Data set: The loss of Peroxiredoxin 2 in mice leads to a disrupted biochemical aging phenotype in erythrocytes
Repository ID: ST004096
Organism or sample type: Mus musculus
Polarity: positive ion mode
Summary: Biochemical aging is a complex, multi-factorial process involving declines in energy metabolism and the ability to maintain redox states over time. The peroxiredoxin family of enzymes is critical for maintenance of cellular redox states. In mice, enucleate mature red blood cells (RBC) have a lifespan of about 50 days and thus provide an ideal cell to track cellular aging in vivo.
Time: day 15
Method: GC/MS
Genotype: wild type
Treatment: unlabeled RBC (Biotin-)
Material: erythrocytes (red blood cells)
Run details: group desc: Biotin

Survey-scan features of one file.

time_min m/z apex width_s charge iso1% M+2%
15.40 190.4 1.0e5 5 - - -
15.40 132.1 6.2e4 2 - - -
15.40 431.1 5.9e4 4 - - -
15.40 326.1 1.1e5 2 - - -
15.40 204.3 6.6e4 4 - - -
15.41 401.1 8.1e4 1 - - -
15.41 266.2 7.1e4 1 - - -
15.41 356.2 6.9e4 2 - - -
15.41 93.1 6.5e4 1 - - -
15.42 219.1 6.1e4 4 - - -
15.42 264.7 5.8e4 1 - - -
15.42 132.6 1.6e5 2 - - -
15.42 177.1 8.1e4 7 - - -
15.42 119.0 8.0e4 4 - - -
15.42 103.1 6.0e4 1 - - -
15.43 146.7 2.4e5 3 - - -
15.43 133.3 1.2e5 2 - - -
15.43 96.8 8.6e4 4 - - -
15.43 204.0 8.3e4 2 - - -
15.43 295.1 7.5e4 2 - - -
15.43 134.1 6.3e4 4 - - -
15.44 220.8 7.5e4 2 - - -
15.44 327.3 9.6e4 4 - - -
15.45 117.1 9.2e4 3 - - -
15.45 76.0 6.2e4 2 - - -
15.46 355.5 6.6e4 1 - - -
15.46 429.0 1.2e5 4 - - -
15.47 57.1 6.0e4 1 - - -
15.47 280.4 1.2e5 2 - - -
15.47 342.9 9.1e4 2 - - -
15.47 251.0 7.1e4 2 - - -
15.47 194.1 6.6e4 2 - - -
15.48 179.1 6.3e4 2 - - -
15.49 222.3 6.2e4 4 - - -
15.50 430.2 7.7e4 3 - - -
15.50 210.1 7.6e4 2 - - -
15.50 269.0 7.0e4 1 - - -
15.50 165.1 6.2e4 1 - - -
15.50 339.8 6.7e4 2 - - -
15.50 313.2 6.5e4 4 - - -
